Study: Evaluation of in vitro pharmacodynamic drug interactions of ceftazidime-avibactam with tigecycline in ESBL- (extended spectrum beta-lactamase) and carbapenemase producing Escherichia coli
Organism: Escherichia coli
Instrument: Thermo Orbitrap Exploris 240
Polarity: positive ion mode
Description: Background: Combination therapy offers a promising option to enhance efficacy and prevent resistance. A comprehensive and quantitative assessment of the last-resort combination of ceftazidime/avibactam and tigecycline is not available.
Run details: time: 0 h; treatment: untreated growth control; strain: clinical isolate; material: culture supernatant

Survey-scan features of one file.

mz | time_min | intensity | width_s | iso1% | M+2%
354.179 | 3.64 | 1.5e6 | 24 | - | -
585.408 | 3.64 | 1.3e6 | 10 | 37 | -
270.181 | 3.64 | 1.1e6 | 8 | - | -
374.147 | 3.64 | 6.8e5 | 14 | - | -
247.144 | 3.66 | 2.5e6 | 15 | - | -
219.149 | 3.66 | 1.5e6 | 11 | - | -
358.173 | 3.66 | 9.8e5 | 8 | - | -
598.323 | 3.66 | 6.8e5 | 16 | - | -
270.185 | 3.68 | 1.7e6 | 14 | - | -
461.333 | 3.68 | 1.0e6 | 20 | 48 | -
231.121 | 3.69 | 2.2e6 | 12 | - | -
548.365 | 3.69 | 1.1e6 | 32 | 27 | -
231.153 | 3.69 | 9.9e5 | 7 | - | -
231.163 | 3.71 | 7.5e6 | 11 | - | -
231.216 | 3.71 | 1.9e6 | 23 | - | -
236.116 | 3.71 | 1.3e6 | 21 | - | -
87.100 | 3.71 | 1.1e6 | 20 | - | -
231.176 | 3.72 | 7.2e6 | 14 | - | -
271.189 | 3.72 | 3.7e6 | 11 | - | -
160.133 | 3.72 | 7.9e5 | 5 | - | -
556.333 | 3.72 | 6.5e5 | 20 | - | -
279.133 | 3.74 | 8.4e5 | 25 | - | -
233.170 | 3.74 | 7.8e5 | 25 | - | -
73.084 | 3.74 | 6.1e5 | 10 | - | -
112.087 | 3.75 | 3.1e6 | 7 | - | -
86.095 | 3.75 | 1.3e6 | 30 | - | -
342.250 | 3.75 | 1.1e6 | 9 | - | -
562.380 | 3.75 | 1.1e6 | 24 | - | -
386.248 | 3.75 | 7.9e5 | 13 | - | -
186.168 | 3.75 | 6.6e5 | 20 | - | -
760.470 | 3.75 | 6.1e5 | 11 | - | -
231.162 | 3.77 | 7.7e6 | 9 | - | -
491.286 | 3.77 | 7.0e6 | 20 | - | -
231.186 | 3.77 | 1.3e6 | 6 | - | -
665.338 | 3.77 | 7.6e5 | 15 | 41 | -
548.318 | 3.77 | 6.6e5 | 8 | - | -
494.232 | 3.77 | 6.2e5 | 17 | - | -
723.391 | 3.78 | 1.2e6 | 16 | 45 | -
461.242 | 3.80 | 3.4e6 | 22 | 25 | -
639.418 | 3.80 | 1.0e6 | 11 | - | -
